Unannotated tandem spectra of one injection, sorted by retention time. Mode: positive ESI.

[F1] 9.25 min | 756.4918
301.0867 ... 35
373.1148 ... 25
416.2909 ... 19
441.2354 ... 30
454.3751 ... 19
752.4660 ... 100
753.4682 ... 49
754.4118 ... 17
754.4622 ... 29
756.4915 ... 37

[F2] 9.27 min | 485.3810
113.0572 ... 3
143.1090 ... 3
229.1211 ... 3
311.3015 ... 3
365.1669 ... 3
369.2897 ... 3
415.2674 ... 3
466.2037 ... 3
479.8208 ... 3
485.3805 ... 100

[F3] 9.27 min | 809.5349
373.1089 ... 8
469.2731 ... 10
497.3044 ... 22
739.5023 ... 10
763.4940 ... 8
805.5060 ... 10
806.5081 ... 14
807.4088 ... 9
807.5176 ... 42
809.5358 ... 100

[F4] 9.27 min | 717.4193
305.1971 ... 8
321.1650 ... 11
377.2267 ... 7
411.3346 ... 7
539.4263 ... 11
597.4673 ... 38
598.4661 ... 12
599.4647 ... 7
715.4791 ... 18
717.4164 ... 100

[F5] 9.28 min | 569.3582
256.1086 ... 7
257.2114 ... 8
282.2485 ... 7
304.2998 ... 8
367.2412 ... 13
406.1440 ... 8
498.3875 ... 7
549.4261 ... 9
567.4482 ... 10
569.3546 ... 100

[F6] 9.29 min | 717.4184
257.2112 ... 6
321.1646 ... 5
396.3667 ... 7
535.4359 ... 6
539.4266 ... 6
597.4698 ... 52
598.4722 ... 10
599.4756 ... 5
715.4693 ... 9
717.4174 ... 100

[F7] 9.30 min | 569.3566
142.9448 ... 9
257.2112 ... 12
279.2273 ... 9
293.2089 ... 12
311.2213 ... 18
432.4220 ... 9
455.2334 ... 9
566.2670 ... 11
567.2870 ... 10
569.3558 ... 100

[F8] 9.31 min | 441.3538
130.1206 ... 4
157.0367 ... 4
174.0233 ... 4
211.0579 ... 4
317.1187 ... 4
337.2071 ... 3
380.6971 ... 3
438.4066 ... 4
439.3347 ... 6
441.3544 ... 100

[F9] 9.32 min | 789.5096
464.3886 ... 21
466.4018 ... 17
481.1862 ... 14
495.2905 ... 32
609.4521 ... 15
785.4906 ... 16
787.3594 ... 19
787.4186 ... 15
787.4993 ... 70
789.5096 ... 100

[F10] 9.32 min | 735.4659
222.0992 ... 25
370.3434 ... 30
441.2449 ... 96
442.2563 ... 28
732.3453 ... 30
732.5681 ... 30
733.3800 ... 49
733.4085 ... 33
733.4596 ... 33
735.4643 ... 100

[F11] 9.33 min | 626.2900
324.2680 ... 100
325.2701 ... 39
373.1899 ... 15
609.4918 ... 17
623.2858 ... 41
623.3549 ... 23
623.4919 ... 23
624.2904 ... 42
624.3795 ... 33
626.2859 ... 54

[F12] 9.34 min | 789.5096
285.2434 ... 7
495.2941 ... 11
559.4350 ... 8
577.4404 ... 10
689.5117 ... 8
785.4911 ... 8
786.4442 ... 11
786.4998 ... 10
787.5054 ... 22
789.5121 ... 100

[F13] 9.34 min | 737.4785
285.2416 ... 12
432.3417 ... 8
441.2418 ... 26
442.2471 ... 11
537.2987 ... 7
615.4719 ... 13
734.4083 ... 10
735.3453 ... 8
735.4673 ... 19
737.4803 ... 100

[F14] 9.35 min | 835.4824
97.0278 ... 9
141.0688 ... 10
275.1989 ... 9
301.0876 ... 9
535.2924 ... 9
669.4160 ... 10
791.5189 ... 10
832.3740 ... 9
832.4443 ... 13
835.4907 ... 100

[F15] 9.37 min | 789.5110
311.2615 ... 6
495.2929 ... 19
496.2909 ... 4
535.2876 ... 9
577.4382 ... 6
689.5236 ... 4
718.4180 ... 4
785.4930 ... 4
787.4946 ... 12
789.5131 ... 100

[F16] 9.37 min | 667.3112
141.0468 ... 9
324.2683 ... 25
503.2442 ... 10
521.2522 ... 13
565.2444 ... 100
566.2446 ... 43
595.2084 ... 8
664.3137 ... 8
665.3806 ... 10
667.3124 ... 84

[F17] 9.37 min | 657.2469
353.2912 ... 17
537.2070 ... 15
551.1877 ... 14
593.1938 ... 14
594.2011 ... 12
639.2379 ... 23
653.2953 ... 18
654.2927 ... 19
655.2964 ... 25
657.2479 ... 100

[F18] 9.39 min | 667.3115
324.2693 ... 17
325.2687 ... 11
327.2849 ... 8
503.2446 ... 11
521.2539 ... 8
565.2440 ... 100
566.2458 ... 31
567.2424 ... 8
664.2756 ... 9
667.3118 ... 85

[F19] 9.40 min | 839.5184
462.1691 ... 15
472.2656 ... 16
519.2942 ... 27
664.4696 ... 15
835.4708 ... 51
836.4835 ... 61
836.5515 ... 34
836.6226 ... 17
837.5104 ... 72
839.5137 ... 100

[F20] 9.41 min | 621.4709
313.2721 ... 27
316.3018 ... 21
324.2658 ... 22
365.2305 ... 38
603.4609 ... 100
604.4616 ... 33
618.2709 ... 18
619.3317 ... 29
619.4083 ... 18
619.4454 ... 21

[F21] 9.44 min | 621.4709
291.1949 ... 18
313.2737 ... 70
314.2763 ... 28
316.2952 ... 18
365.2329 ... 51
366.2376 ... 22
603.4612 ... 100
604.4631 ... 49
619.3216 ... 22
619.4318 ... 18

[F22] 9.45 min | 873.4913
259.0805 ... 18
497.3067 ... 28
575.2901 ... 17
805.5034 ... 100
806.5027 ... 80
807.5095 ... 32
827.4909 ... 27
828.4998 ... 22
870.4409 ... 20
871.4615 ... 27

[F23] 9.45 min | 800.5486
273.1816 ... 13
313.2733 ... 34
331.1887 ... 13
475.3353 ... 12
497.3077 ... 100
549.2685 ... 27
603.4637 ... 19
604.4703 ... 13
796.4244 ... 13
798.4009 ... 16

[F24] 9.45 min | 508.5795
122.0782 ... 6
127.0335 ... 7
166.0514 ... 6
170.0712 ... 6
198.0794 ... 7
287.1119 ... 9
489.4161 ... 6
489.6891 ... 7
493.4487 ... 6
508.5807 ... 100

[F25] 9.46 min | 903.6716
226.9520 ... 9
281.0871 ... 6
657.3254 ... 6
899.3436 ... 12
899.5013 ... 7
900.3479 ... 7
900.6110 ... 6
901.3506 ... 8
901.5058 ... 8
903.6737 ... 100

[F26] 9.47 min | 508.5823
257.2119 ... 28
281.1739 ... 12
311.2580 ... 12
436.7539 ... 12
471.1890 ... 12
474.2527 ... 11
489.2002 ... 12
494.4169 ... 11
505.6633 ... 11
508.5774 ... 100

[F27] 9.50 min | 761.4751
131.0827 ... 55
260.2364 ... 57
334.6720 ... 55
426.3223 ... 64
455.3705 ... 87
602.5029 ... 55
758.4146 ... 100
758.5018 ... 58
759.4233 ... 96
759.5484 ... 55

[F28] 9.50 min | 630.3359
288.2643 ... 11
324.2677 ... 100
325.2726 ... 31
326.2863 ... 8
327.2847 ... 11
515.4529 ... 7
627.3988 ... 9
628.3113 ... 19
628.4449 ... 10
630.3349 ... 26

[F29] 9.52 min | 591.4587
148.1210 ... 7
208.1076 ... 8
252.2416 ... 8
335.2658 ... 11
521.3192 ... 7
581.7089 ... 7
588.4278 ... 12
588.4547 ... 12
589.4363 ... 9
591.4569 ... 100

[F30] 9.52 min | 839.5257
195.1839 ... 14
442.3185 ... 11
480.1809 ... 11
535.2747 ... 14
807.5081 ... 12
836.4963 ... 17
837.3867 ... 15
837.5122 ... 29
837.7407 ... 12
839.5279 ... 100

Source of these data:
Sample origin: Cyanobacteria
Acquired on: maXis
Preparation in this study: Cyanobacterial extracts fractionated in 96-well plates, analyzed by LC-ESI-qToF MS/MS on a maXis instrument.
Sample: method: LC-ESI-qToF MS/MS, maXis
Title: Cyanobacteria
